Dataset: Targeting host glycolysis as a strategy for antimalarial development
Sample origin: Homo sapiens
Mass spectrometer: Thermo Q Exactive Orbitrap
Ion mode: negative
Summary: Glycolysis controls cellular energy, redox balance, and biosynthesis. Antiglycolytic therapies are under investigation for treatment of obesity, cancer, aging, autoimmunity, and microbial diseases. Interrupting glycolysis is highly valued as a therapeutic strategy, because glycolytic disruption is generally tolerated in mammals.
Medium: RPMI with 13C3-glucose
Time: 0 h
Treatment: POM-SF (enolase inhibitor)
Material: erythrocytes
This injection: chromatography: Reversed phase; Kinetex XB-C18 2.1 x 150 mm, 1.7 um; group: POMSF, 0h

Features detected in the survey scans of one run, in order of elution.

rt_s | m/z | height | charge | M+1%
38 | 101.006 | 7.9e3 | - | -
38 | 153.041 | 7.5e3 | - | -
39 | 143.081 | 1.1e4 | - | -
40 | 242.220 | 8.4e3 | - | -
41 | 168.029 | 8.3e3 | - | -
42 | 260.104 | 1.0e4 | - | -
42 | 198.051 | 1.0e4 | - | -
42 | 140.082 | 8.9e3 | - | -
43 | 142.013 | 9.6e3 | - | -
44 | 138.038 | 8.3e3 | - | -
44 | 116.049 | 7.5e3 | - | -
45 | 208.072 | 9.0e3 | - | -
45 | 121.050 | 9.0e3 | - | -
45 | 205.072 | 8.6e3 | - | -
45 | 86.000 | 8.0e3 | - | -
45 | 318.974 | 8.0e3 | - | -
45 | 275.966 | 7.7e3 | - | -
45 | 201.112 | 7.6e3 | - | -
45 | 183.040 | 9.0e3 | - | -
45 | 197.056 | 7.9e3 | - | -
45 | 188.030 | 7.6e3 | - | -
46 | 163.078 | 1.0e4 | - | -
46 | 175.995 | 9.5e3 | - | -
46 | 131.008 | 9.3e3 | - | -
46 | 123.030 | 8.3e3 | - | -
46 | 222.120 | 8.2e3 | - | -
47 | 125.023 | 9.6e3 | - | -
47 | 167.082 | 8.5e3 | - | -
47 | 118.931 | 7.6e3 | - | -
48 | 116.919 | 9.1e3 | - | -
48 | 131.089 | 8.2e3 | - | -
48 | 63.991 | 7.6e3 | - | -
48 | 116.042 | 1.1e4 | - | -
48 | 182.065 | 1.0e4 | - | -
48 | 188.971 | 9.2e3 | - | -
48 | 89.924 | 6.6e3 | - | -
49 | 186.051 | 9.3e3 | - | -
49 | 171.047 | 8.4e3 | - | -
49 | 130.058 | 8.1e3 | - | -
50 | 80.964 | 9.5e3 | - | -
50 | 204.026 | 8.3e3 | - | -
50 | 184.035 | 8.1e3 | - | -
51 | 60.987 | 8.9e3 | - | -
51 | 149.023 | 8.0e3 | - | -
51 | 139.022 | 7.8e3 | - | -
51 | 152.001 | 7.1e3 | - | -
52 | 115.022 | 9.1e3 | - | -
52 | 151.061 | 1.0e4 | - | -
52 | 134.895 | 1.0e4 | - | -
52 | 73.039 | 8.7e3 | - | -
52 | 244.985 | 8.2e3 | - | -
52 | 209.057 | 8.1e3 | - | -
52 | 82.016 | 7.5e3 | - | -
53 | 91.930 | 7.9e3 | - | -
53 | 142.995 | 7.0e3 | - | -
53 | 212.910 | 7.0e3 | - | -
54 | 170.027 | 1.0e4 | - | -
54 | 201.113 | 9.0e3 | - | -
54 | 118.049 | 8.5e3 | - | -
54 | 97.028 | 8.0e3 | - | -
55 | 369.925 | 9.5e3 | - | -
55 | 204.903 | 7.8e3 | - | -
55 | 116.931 | 7.8e3 | - | -
55 | 219.007 | 6.8e3 | - | -
55 | 159.065 | 8.5e3 | - | -
55 | 195.051 | 8.0e3 | - | -
56 | 242.220 | 1.0e4 | - | -
56 | 148.024 | 8.8e3 | - | -
56 | 139.022 | 7.9e3 | - | -
56 | 143.990 | 7.4e3 | - | -
57 | 61.988 | 9.5e3 | - | -
57 | 211.133 | 8.2e3 | - | -
57 | 72.016 | 7.3e3 | - | -
58 | 172.097 | 9.2e3 | - | -
58 | 305.023 | 9.0e3 | - | -
58 | 213.149 | 8.8e3 | - | -
58 | 192.077 | 8.6e3 | - | -
58 | 179.082 | 7.3e3 | - | -
58 | 177.058 | 8.4e3 | - | -
58 | 275.966 | 8.1e3 | - | -
58 | 108.055 | 8.0e3 | - | -
58 | 154.995 | 7.8e3 | - | -
59 | 162.055 | 9.9e3 | - | -
59 | 338.060 | 9.3e3 | - | -
59 | 116.919 | 9.2e3 | - | -
59 | 434.266 | 8.1e3 | - | -
59 | 75.018 | 8.1e3 | - | -
59 | 149.023 | 7.9e3 | - | -
59 | 143.020 | 7.1e3 | - | -
60 | 232.869 | 8.8e3 | - | -
62 | 237.974 | 9.4e3 | - | -
63 | 138.038 | 7.1e3 | - | -
65 | 69.009 | 8.0e3 | - | -
65 | 184.061 | 1.0e4 | - | -
89 | 123.044 | 9.3e3 | - | -
95 | 97.028 | 9.7e3 | - | -
97 | 88.047 | 9.5e3 | - | -
98 | 216.928 | 9.3e3 | - | -
101 | 169.122 | 9.1e3 | - | -
101 | 125.023 | 9.4e3 | - | -
102 | 218.999 | 1.1e4 | - | -
103 | 151.061 | 1.0e4 | - | -
103 | 118.021 | 9.5e3 | - | -
104 | 118.965 | 1.1e4 | - | -
104 | 68.014 | 1.0e4 | - | -
104 | 116.024 | 9.2e3 | - | -
106 | 219.098 | 1.0e4 | - | -
107 | 124.998 | 9.4e3 | - | -
107 | 187.108 | 9.4e3 | - | -
108 | 142.086 | 9.7e3 | - | -
112 | 182.045 | 1.1e4 | - | -
112 | 171.065 | 1.0e4 | - | -
114 | 144.102 | 8.8e3 | - | -
114 | 130.094 | 8.2e3 | - | -
115 | 215.042 | 9.4e3 | - | -
115 | 172.072 | 7.5e3 | - | -
115 | 267.066 | 9.3e3 | - | -
116 | 163.079 | 9.7e3 | - | -
116 | 141.054 | 9.2e3 | - | -
116 | 150.888 | 8.6e3 | - | -
117 | 73.019 | 1.1e4 | - | -
117 | 157.011 | 1.0e4 | - | -
117 | 118.021 | 1.0e4 | - | -
117 | 169.122 | 9.5e3 | - | -
118 | 160.060 | 9.4e3 | - | -
118 | 218.958 | 8.1e3 | - | -
119 | 185.056 | 1.1e4 | - | -
119 | 167.056 | 9.2e3 | - | -
119 | 148.039 | 8.8e3 | - | -
119 | 185.081 | 1.0e4 | - | -
120 | 233.867 | 9.5e3 | - | -
120 | 130.058 | 9.3e3 | - | -
120 | 152.071 | 8.5e3 | - | -
120 | 118.050 | 7.3e3 | - | -
121 | 103.030 | 8.3e3 | - | -
122 | 73.039 | 8.4e3 | - | -
123 | 212.979 | 8.3e3 | - | -
127 | 172.957 | 8.9e3 | - | -
127 | 159.047 | 7.0e3 | - | -
127 | 152.001 | 6.9e3 | - | -
128 | 173.056 | 9.0e3 | - | -
128 | 179.082 | 8.4e3 | - | -
129 | 143.020 | 1.0e4 | - | -
129 | 207.105 | 9.5e3 | - | -
129 | 160.061 | 9.2e3 | - | -
129 | 238.119 | 9.1e3 | - | -
129 | 170.027 | 1.1e4 | - | -
129 | 60.987 | 1.0e4 | - | -
129 | 171.065 | 9.4e3 | - | -
130 | 147.967 | 8.8e3 | - | -
131 | 223.118 | 1.1e4 | - | -
131 | 109.022 | 1.1e4 | - | -
131 | 140.082 | 9.8e3 | - | -
131 | 118.968 | 9.3e3 | - | -
131 | 178.050 | 9.0e3 | - | -
131 | 171.047 | 8.1e3 | - | -
131 | 82.016 | 7.2e3 | - | -
132 | 137.054 | 9.8e3 | - | -
132 | 94.040 | 9.3e3 | - | -
132 | 205.072 | 8.7e3 | - | -
133 | 88.047 | 1.0e4 | - | -
133 | 152.001 | 9.8e3 | - | -
134 | 151.061 | 8.7e3 | - | -
134 | 211.133 | 8.1e3 | - | -
134 | 195.051 | 8.1e3 | - | -
136 | 165.029 | 7.9e3 | - | -
136 | 190.985 | 7.4e3 | - | -
136 | 106.917 | 7.3e3 | - | -
136 | 142.013 | 8.9e3 | - | -
136 | 242.221 | 8.1e3 | - | -
137 | 73.019 | 1.0e4 | - | -
137 | 183.040 | 9.3e3 | - | -
137 | 115.001 | 7.7e3 | - | -
137 | 123.030 | 7.3e3 | - | -
138 | 119.008 | 1.0e4 | - | -
138 | 130.094 | 1.0e4 | - | -
139 | 118.021 | 8.8e3 | - | -
139 | 213.149 | 8.7e3 | - | -
140 | 125.023 | 1.0e4 | - | -
140 | 192.958 | 6.8e3 | - | -
141 | 142.995 | 9.1e3 | - | -
142 | 215.042 | 9.5e3 | - | -
142 | 223.100 | 8.7e3 | - | -
143 | 264.160 | 9.9e3 | - | -
143 | 219.175 | 9.1e3 | - | -
143 | 133.013 | 8.4e3 | - | -
143 | 183.040 | 7.7e3 | - | -
143 | 141.010 | 7.7e3 | - | -
143 | 88.011 | 6.8e3 | - | -
144 | 185.056 | 1.0e4 | - | -
144 | 159.065 | 9.8e3 | - | -
145 | 207.105 | 1.0e4 | - | -
145 | 157.011 | 9.2e3 | - | -
145 | 115.022 | 9.0e3 | - | -
145 | 151.014 | 8.4e3 | - | -
145 | 175.050 | 7.8e3 | - | -
146 | 214.072 | 1.1e4 | - | -
146 | 183.138 | 7.5e3 | - | -
146 | 165.030 | 8.2e3 | - | -
147 | 167.056 | 9.9e3 | - | -
147 | 183.004 | 8.0e3 | - | -
147 | 190.949 | 7.9e3 | - | -
147 | 79.956 | 7.4e3 | - | -
147 | 201.113 | 7.2e3 | - | -
147 | 73.039 | 7.1e3 | - | -
148 | 60.008 | 8.7e3 | - | -
148 | 238.119 | 8.3e3 | - | -
150 | 121.024 | 6.8e3 | - | -
151 | 167.082 | 8.0e3 | - | -
152 | 196.061 | 1.0e4 | - | -
152 | 209.067 | 9.6e3 | - | -
152 | 171.047 | 7.7e3 | - | -
153 | 212.979 | 1.0e4 | - | -
153 | 143.020 | 9.6e3 | - | -
153 | 95.979 | 8.8e3 | - | -
154 | 144.102 | 9.7e3 | - | -
155 | 131.008 | 1.0e4 | - | -
155 | 151.061 | 9.4e3 | - | -
155 | 170.027 | 8.6e3 | - | -
156 | 210.060 | 8.7e3 | - | -
157 | 121.051 | 8.8e3 | - | -
157 | 160.039 | 7.9e3 | - | -
157 | 370.923 | 7.7e3 | - | -
157 | 143.990 | 9.7e3 | - | -
157 | 163.050 | 8.4e3 | - | -
158 | 127.998 | 1.0e4 | - | -
158 | 204.903 | 9.6e3 | - | -
158 | 270.943 | 9.2e3 | - | -
158 | 183.138 | 9.1e3 | - | -
158 | 223.118 | 8.8e3 | - | -
158 | 133.013 | 8.2e3 | - | -
158 | 175.071 | 8.2e3 | - | -
158 | 223.028 | 8.2e3 | - | -
158 | 210.921 | 7.6e3 | - | -
158 | 101.006 | 7.5e3 | - | -
159 | 173.056 | 9.8e3 | - | -
159 | 219.175 | 9.1e3 | - | -
159 | 219.007 | 8.6e3 | - | -
159 | 123.030 | 8.2e3 | - | -
159 | 161.011 | 7.8e3 | - | -
159 | 116.919 | 6.9e3 | - | -
160 | 173.046 | 8.3e3 | - | -
160 | 180.059 | 7.8e3 | - | -
160 | 168.029 | 7.8e3 | - | -
161 | 143.009 | 9.3e3 | - | -
161 | 167.082 | 9.2e3 | - | -
164 | 222.120 | 9.8e3 | - | -
164 | 138.038 | 8.8e3 | - | -
164 | 142.995 | 7.7e3 | - | -
164 | 236.992 | 6.5e3 | - | -
165 | 75.026 | 9.3e3 | - | -
166 | 165.029 | 8.3e3 | - | -
167 | 125.927 | 1.0e4 | - | -
167 | 118.931 | 8.3e3 | - | -
168 | 124.002 | 7.1e3 | - | -
168 | 163.079 | 1.1e4 | - | -
168 | 184.035 | 9.9e3 | - | -
168 | 115.022 | 9.7e3 | - | -
168 | 123.030 | 9.6e3 | - | -
168 | 369.925 | 9.5e3 | - | -
168 | 175.071 | 9.3e3 | - | -
168 | 219.175 | 9.2e3 | - | -
168 | 154.995 | 8.7e3 | - | -
168 | 209.067 | 8.7e3 | - | -
168 | 115.000 | 8.0e3 | - | -
169 | 163.039 | 1.0e4 | - | -
169 | 141.010 | 8.1e3 | - | -
169 | 160.060 | 8.0e3 | - | -
169 | 195.051 | 7.1e3 | - | -
170 | 161.011 | 8.2e3 | - | -
170 | 207.105 | 7.9e3 | - | -
171 | 173.056 | 9.9e3 | - | -
171 | 94.040 | 8.0e3 | - | -
171 | 82.016 | 7.9e3 | - | -
172 | 185.056 | 8.2e3 | - | -
173 | 74.031 | 7.6e3 | - | -
175 | 178.050 | 1.0e4 | - | -
175 | 223.028 | 9.7e3 | - | -
175 | 131.008 | 7.7e3 | - | -
175 | 214.119 | 6.7e3 | - | -
176 | 275.966 | 8.4e3 | - | -
176 | 60.987 | 8.4e3 | - | -
178 | 143.990 | 7.6e3 | - | -
